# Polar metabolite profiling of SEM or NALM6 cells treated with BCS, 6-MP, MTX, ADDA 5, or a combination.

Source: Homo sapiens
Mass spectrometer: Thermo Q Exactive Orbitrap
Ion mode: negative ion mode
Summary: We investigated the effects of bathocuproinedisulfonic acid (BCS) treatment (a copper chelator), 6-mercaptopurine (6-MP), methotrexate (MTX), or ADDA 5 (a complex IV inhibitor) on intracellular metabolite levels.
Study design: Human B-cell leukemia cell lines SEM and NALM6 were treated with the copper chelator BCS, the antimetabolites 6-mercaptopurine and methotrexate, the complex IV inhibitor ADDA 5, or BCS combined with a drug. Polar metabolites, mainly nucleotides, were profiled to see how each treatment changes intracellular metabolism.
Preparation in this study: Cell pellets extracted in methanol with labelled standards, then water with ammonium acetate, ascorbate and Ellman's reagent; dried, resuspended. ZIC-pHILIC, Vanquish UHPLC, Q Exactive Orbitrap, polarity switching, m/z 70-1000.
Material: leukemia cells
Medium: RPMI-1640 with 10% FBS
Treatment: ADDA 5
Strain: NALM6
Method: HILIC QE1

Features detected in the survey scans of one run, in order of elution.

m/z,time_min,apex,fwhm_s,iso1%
205.987,5.65,6.5e5,6,-
231.990,5.65,5.9e5,4,-
408.060,5.65,5.9e5,6,-
112.004,5.65,5.6e5,19,-
372.026,5.65,5.6e5,8,-
389.054,5.65,5.5e5,4,-
261.981,5.65,5.3e5,3,-
347.044,5.65,5.1e5,3,-
303.036,5.65,4.6e5,3,-
398.957,5.65,4.6e5,8,-
583.060,5.65,4.5e5,8,-
233.982,5.65,4.4e5,4,-
118.015,5.65,4.3e5,14,-
271.035,5.65,4.2e5,8,-
232.047,5.65,4.0e5,3,-
565.051,5.65,4.0e5,6,-
274.057,5.65,3.9e5,4,-
383.048,5.67,6.5e6,6,15
154.015,5.67,6.0e6,29,6
87.009,5.67,4.1e6,10,-
165.041,5.67,3.7e6,16,-
226.997,5.67,3.1e6,8,-
124.988,5.67,2.4e6,19,-
71.014,5.67,2.2e6,16,-
106.996,5.67,2.2e6,8,-
189.004,5.67,1.2e6,6,-
228.994,5.67,1.0e6,8,-
126.020,5.67,9.7e5,29,-
141.017,5.67,8.2e5,6,-
130.015,5.67,7.8e5,21,-
116.983,5.67,7.0e5,6,-
145.003,5.67,5.8e5,14,-
235.035,5.67,5.1e5,6,-
210.983,5.67,4.6e5,8,-
133.014,5.67,4.5e5,18,-
382.966,5.70,3.8e6,6,14
316.040,5.70,2.6e6,6,19
373.023,5.70,2.2e6,8,-
307.004,5.70,2.0e6,6,-
245.016,5.70,1.9e6,8,-
350.993,5.70,1.8e6,6,10
553.006,5.70,1.7e6,6,-
394.944,5.70,1.7e6,8,-
246.024,5.70,1.6e6,8,19
245.031,5.70,1.4e6,6,-
289.038,5.70,1.3e6,8,-
337.042,5.70,1.3e6,6,10
379.979,5.70,1.3e6,8,-
261.010,5.70,1.2e6,7,16
410.047,5.70,1.2e6,8,32
306.020,5.70,1.1e6,8,-
321.047,5.70,8.2e5,13,-
378.971,5.70,8.0e5,8,-
394.931,5.70,7.3e5,8,-
362.042,5.70,7.1e5,8,-
294.994,5.70,6.2e5,8,-
543.021,5.70,5.6e5,8,-
309.985,5.70,5.3e5,8,-
335.044,5.70,5.3e5,8,-
389.019,5.70,5.0e5,5,-
573.032,5.70,4.7e5,10,-
394.924,5.70,4.7e5,6,-
525.010,5.70,4.5e5,8,-
345.028,5.70,4.4e5,4,-
413.067,5.70,4.3e5,6,-
427.055,5.70,4.2e5,8,-
248.974,5.70,4.0e5,3,-
228.013,5.75,6.6e6,6,15
537.010,5.75,4.3e6,6,-
383.048,5.75,3.5e6,6,-
272.003,5.75,2.6e6,6,-
260.993,5.75,1.4e6,3,-
350.010,5.75,1.1e6,6,-
350.994,5.75,1.1e6,3,-
401.058,5.75,1.0e6,6,-
394.993,5.75,1.0e6,14,-
229.987,5.75,1.0e6,6,13
364.053,5.75,9.7e5,6,-
416.948,5.75,8.8e5,6,-
365.036,5.75,7.2e5,3,-
384.976,5.75,6.2e5,6,-
380.987,5.75,5.9e5,6,-
349.014,5.78,6.0e5,6,-
335.017,5.81,3.8e6,6,-
409.044,5.81,3.6e6,5,-
390.038,5.81,3.4e6,3,-
259.985,5.81,3.1e6,6,-
382.966,5.81,2.9e6,5,-
276.988,5.81,2.1e6,3,-
426.938,5.81,2.1e6,5,-
316.040,5.81,1.6e6,3,-
259.978,5.81,1.6e6,6,-
226.997,5.81,1.5e6,6,-
245.031,5.81,1.3e6,5,-
245.972,5.81,1.1e6,6,10
255.233,5.81,1.1e6,6,-
261.010,5.81,8.8e5,3,-
246.024,5.81,8.6e5,3,-
390.050,5.81,5.9e5,3,-
345.028,5.81,4.2e5,17,-
174.017,5.83,5.6e6,6,-
330.047,5.86,1.2e6,5,-
383.048,5.89,3.3e6,6,-
122.086,5.89,3.1e6,14,-
167.994,5.89,2.6e6,6,-
217.021,5.89,2.5e6,11,-
226.997,5.89,2.1e6,5,-
116.072,5.89,2.0e6,14,-
316.040,5.89,1.3e6,6,-
373.023,5.89,1.1e6,6,17
401.058,5.89,7.7e5,6,-
228.994,5.89,7.1e5,4,-
189.004,5.89,6.7e5,11,-
148.033,5.89,6.0e5,8,-
201.026,5.89,5.9e5,6,-
163.025,5.91,6.2e6,6,-
337.042,5.91,5.3e6,6,11
363.038,5.91,3.2e6,6,13
141.017,5.91,9.2e5,6,-
115.060,5.91,7.2e5,14,-
319.031,5.91,6.6e5,4,-
394.987,5.91,6.5e5,5,-
335.044,5.91,6.4e5,10,-
146.018,5.91,5.3e5,6,-
458.903,5.91,5.3e5,10,-
355.053,5.93,6.2e6,5,13
245.031,5.93,1.6e6,8,-
75.009,5.94,5.3e6,8,-
272.003,5.94,2.0e6,8,-
129.039,5.94,4.2e5,13,-
330.047,5.96,1.1e6,6,-
413.067,5.99,9.1e5,11,29
557.018,5.99,4.7e5,8,-
571.016,5.99,4.5e5,6,-
382.966,6.00,5.9e6,5,13
321.002,6.00,5.7e6,5,-
269.040,6.00,5.5e6,8,-
153.020,6.00,4.7e6,8,-
120.999,6.00,4.3e6,6,-
275.022,6.00,4.1e6,5,8
493.065,6.00,4.0e6,6,18
304.068,6.00,3.6e6,6,14
291.009,6.00,3.5e6,5,22
307.004,6.00,3.4e6,5,10
247.027,6.00,3.3e6,4,-
363.039,6.00,3.0e6,5,-
350.994,6.00,2.9e6,5,12
378.989,6.00,2.8e6,5,18
397.965,6.00,2.7e6,5,10
165.997,6.00,2.6e6,6,-
452.042,6.00,2.4e6,6,18
505.003,6.00,2.3e6,6,24
323.063,6.00,2.3e6,10,-
291.036,6.00,2.2e6,5,-
255.063,6.00,2.0e6,8,16
247.046,6.00,2.0e6,6,-
377.054,6.00,1.8e6,4,-
245.031,6.00,1.7e6,5,-
274.057,6.00,1.5e6,8,-
276.988,6.00,1.4e6,4,-
381.971,6.00,1.4e6,5,-
287.042,6.00,1.3e6,6,-
333.047,6.00,1.3e6,5,-
256.047,6.00,1.2e6,5,-
353.009,6.00,1.2e6,5,-
277.057,6.00,1.2e6,8,-
274.026,6.00,1.2e6,5,-
342.095,6.00,1.0e6,8,-
492.069,6.00,9.8e5,7,-
432.062,6.00,9.7e5,6,25
305.052,6.00,9.6e5,11,-
229.016,6.00,9.4e5,13,-
245.972,6.00,9.3e5,8,-
302.052,6.00,9.3e5,8,-
303.084,6.00,8.4e5,8,-
257.031,6.00,8.2e5,5,-
362.043,6.00,7.6e5,13,-
465.070,6.00,7.3e5,5,-
263.041,6.00,7.1e5,7,-
246.024,6.00,7.1e5,3,-
229.959,6.00,6.8e5,8,-
280.069,6.00,6.6e5,7,-
425.990,6.00,6.5e5,4,-
393.050,6.00,6.4e5,4,-
261.011,6.00,6.1e5,13,-
273.073,6.00,6.1e5,5,-
189.041,6.00,6.0e5,10,-
235.046,6.00,5.9e5,5,-
246.062,6.00,5.8e5,8,-
285.035,6.00,5.7e5,5,-
351.961,6.00,5.6e5,5,-
348.030,6.00,5.6e5,10,-
300.073,6.00,5.6e5,5,-
289.057,6.00,5.5e5,5,-
380.057,6.00,5.4e5,5,-
463.055,6.00,5.3e5,5,-
322.998,6.00,5.2e5,5,-
525.010,6.00,4.9e5,5,-
543.021,6.00,4.9e5,8,-
229.036,6.00,4.7e5,10,-
385.090,6.00,4.4e5,8,-
271.058,6.00,4.3e5,11,-
447.060,6.00,4.3e5,8,-
112.988,6.02,5.6e6,10,-
161.009,6.02,5.1e6,6,-
518.964,6.02,5.0e6,6,21
128.036,6.02,4.9e6,18,-
123.999,6.02,4.4e6,11,-
146.046,6.02,4.3e6,8,-
335.017,6.02,3.8e6,8,-
119.035,6.02,3.6e6,6,-
165.067,6.02,3.0e6,6,-
175.025,6.02,3.0e6,8,-
177.041,6.02,2.9e6,18,-
127.004,6.02,2.8e6,10,-
139.999,6.02,2.8e6,6,-
293.052,6.02,2.7e6,7,8
254.016,6.02,2.4e6,4,-
142.015,6.02,2.4e6,10,-
117.019,6.02,2.4e6,8,-
155.993,6.02,2.4e6,8,-
207.051,6.02,2.3e6,10,-
201.041,6.02,2.1e6,8,-
151.051,6.02,1.7e6,8,-
265.057,6.02,1.6e6,6,-
120.070,6.02,1.5e6,16,-
361.023,6.02,1.4e6,8,-
137.036,6.02,1.3e6,10,-
153.067,6.02,1.3e6,8,-
113.025,6.02,1.3e6,10,-
125.024,6.02,1.2e6,8,-
303.037,6.02,1.2e6,8,-
300.019,6.02,1.2e6,6,28
219.015,6.02,1.2e6,8,-
201.052,6.02,1.1e6,8,-
133.014,6.02,1.1e6,8,-
149.036,6.02,1.1e6,10,-
236.005,6.02,1.1e6,4,-
135.057,6.02,1.0e6,8,-
159.030,6.02,9.8e5,8,-
122.025,6.02,9.7e5,85,-
187.098,6.02,9.7e5,6,-
273.062,6.02,9.3e5,6,-
116.035,6.02,9.2e5,11,-
121.041,6.02,9.2e5,8,-
152.035,6.02,9.0e5,10,-
227.068,6.02,8.5e5,8,-
123.057,6.02,8.4e5,10,-
76.012,6.02,8.3e5,8,-
229.987,6.02,8.1e5,8,-
317.052,6.02,7.9e5,8,-
193.036,6.02,7.6e5,8,-
181.062,6.02,7.2e5,6,-
291.975,6.02,6.8e5,10,-
353.037,6.02,6.6e5,5,-
174.041,6.02,6.5e5,6,-
169.062,6.02,6.2e5,6,-
436.046,6.02,5.8e5,7,-
140.035,6.02,5.6e5,6,-
245.039,6.02,5.6e5,7,-
365.016,6.02,5.4e5,5,-
188.020,6.02,5.2e5,6,-
213.041,6.02,5.0e5,8,-
219.051,6.02,5.0e5,6,-
73.030,6.02,5.0e5,6,-
249.026,6.02,5.0e5,6,-
125.036,6.02,4.4e5,10,-
157.014,6.02,4.2e5,6,-
216.052,6.02,3.9e5,6,-
228.013,6.04,5.5e6,6,-
333.020,6.04,3.4e6,6,14
289.030,6.04,2.3e6,7,24
272.003,6.04,2.0e6,5,13
351.012,6.04,1.2e6,8,27
431.095,6.04,1.1e6,8,11
241.021,6.04,9.2e5,8,-
485.080,6.04,9.1e5,7,-
192.023,6.05,3.6e6,10,-
130.023,6.05,2.6e6,11,-
230.011,6.05,2.5e6,6,-
206.031,6.05,1.7e6,8,-
118.015,6.05,9.2e5,10,-
242.029,6.05,8.4e5,5,-
150.002,6.05,8.1e5,8,-
244.008,6.05,7.2e5,8,-
197.031,6.05,6.2e5,5,-
301.068,6.05,4.9e5,10,-
139.051,6.05,4.3e5,6,-
183.041,6.05,3.9e5,6,-
383.048,6.07,5.4e6,5,18
390.038,6.07,3.0e6,5,-
277.038,6.08,5.4e5,7,-
174.017,6.10,3.4e6,8,-
113.996,6.10,6.6e5,19,-
274.001,6.13,6.5e6,6,-
233.031,6.13,3.7e6,3,-
230.011,6.13,1.7e6,6,-
275.022,6.13,1.2e6,9,-
241.021,6.13,8.3e5,6,-
153.991,6.16,4.6e5,6,-
228.013,6.18,5.3e6,4,11
175.025,6.18,5.0e6,6,-
330.047,6.18,4.8e6,2,14
362.994,6.18,4.6e6,2,-
274.057,6.18,3.1e6,4,-
278.013,6.18,2.8e6,10,17
269.040,6.18,2.7e6,4,-
229.987,6.18,2.6e6,4,14
304.068,6.18,1.8e6,6,-
275.980,6.18,1.5e6,5,-
332.063,6.18,1.3e6,4,17
291.084,6.18,1.2e6,4,-
245.078,6.18,1.1e6,5,-
302.052,6.18,1.1e6,5,-
303.975,6.18,1.0e6,5,-
273.977,6.18,1.0e6,5,22
276.988,6.18,9.7e5,6,32
410.961,6.18,7.7e5,5,-
277.944,6.18,6.9e5,2,-
232.974,6.18,6.0e5,6,-
261.074,6.18,6.0e5,6,-
300.036,6.18,5.6e5,4,-
347.026,6.18,4.7e5,5,-
272.042,6.18,4.1e5,5,-
245.982,6.18,4.0e5,5,-
322.003,6.20,2.9e6,8,18
586.993,6.20,1.6e6,5,-
350.976,6.20,1.4e6,6,-
265.057,6.20,9.6e5,10,-
247.046,6.20,9.6e5,8,-
277.057,6.20,9.0e5,10,-
489.008,6.20,7.9e5,7,16
428.078,6.20,7.8e5,7,-
426.938,6.20,7.8e5,5,-
320.063,6.20,7.6e5,8,-
230.067,6.20,6.9e5,8,-
292.068,6.20,5.8e5,8,-
231.013,6.20,5.5e5,8,-
380.987,6.20,5.4e5,5,-
273.073,6.20,5.4e5,5,-
279.036,6.20,5.2e5,10,-
307.970,6.20,4.9e5,7,-
593.960,6.20,4.8e5,10,-
229.959,6.20,4.5e5,6,-
688.003,6.20,4.3e5,8,-
244.047,6.20,4.0e5,7,-
138.986,6.21,6.5e6,8,-
190.094,6.21,5.7e6,8,-
335.017,6.21,5.6e6,6,15
275.998,6.21,5.3e6,5,9
304.037,6.21,5.2e6,6,-
390.038,6.21,5.0e6,6,-
85.030,6.21,4.3e6,8,-
106.023,6.21,4.0e6,14,-
233.031,6.21,3.9e6,6,12
206.031,6.21,3.8e6,8,-
180.067,6.21,3.7e6,8,-
323.063,6.21,3.5e6,8,11
298.003,6.21,3.4e6,6,12
431.078,6.21,3.3e6,6,17
231.051,6.21,3.2e6,6,-
333.020,6.21,3.0e6,8,-
192.052,6.21,3.0e6,6,-
319.988,6.21,2.3e6,10,14
275.041,6.21,2.1e6,8,-
259.046,6.21,2.1e6,10,-
242.029,6.21,2.0e6,8,20
293.052,6.21,1.9e6,6,-
162.041,6.21,1.9e6,8,-
382.966,6.21,1.9e6,9,-
255.234,6.21,1.6e6,7,-
461.076,6.21,1.6e6,6,-
364.053,6.21,1.5e6,7,-
407.065,6.21,1.4e6,8,14
397.042,6.21,1.4e6,4,-
323.043,6.21,1.3e6,6,-
100.041,6.21,1.1e6,24,-
107.024,6.21,1.1e6,13,-
366.971,6.21,1.1e6,8,-
375.075,6.21,9.8e5,5,-
243.051,6.21,9.8e5,6,-
303.037,6.21,9.7e5,10,-
297.047,6.21,9.5e5,10,-
130.999,6.21,9.3e5,8,-
215.020,6.21,9.0e5,6,-
168.013,6.21,7.9e5,30,-
487.096,6.21,7.7e5,5,-
404.046,6.21,7.6e5,4,-
105.023,6.21,7.5e5,8,-
277.038,6.21,7.2e5,16,-
272.089,6.21,7.1e5,8,-
122.991,6.21,7.0e5,11,-
245.031,6.21,6.9e5,10,-
307.068,6.21,6.7e5,8,-
72.993,6.21,6.7e5,21,-
401.058,6.21,6.6e5,6,-
105.023,6.21,6.5e5,8,-
293.177,6.21,6.3e5,6,-
144.030,6.21,6.3e5,8,-
213.041,6.21,5.6e5,5,-
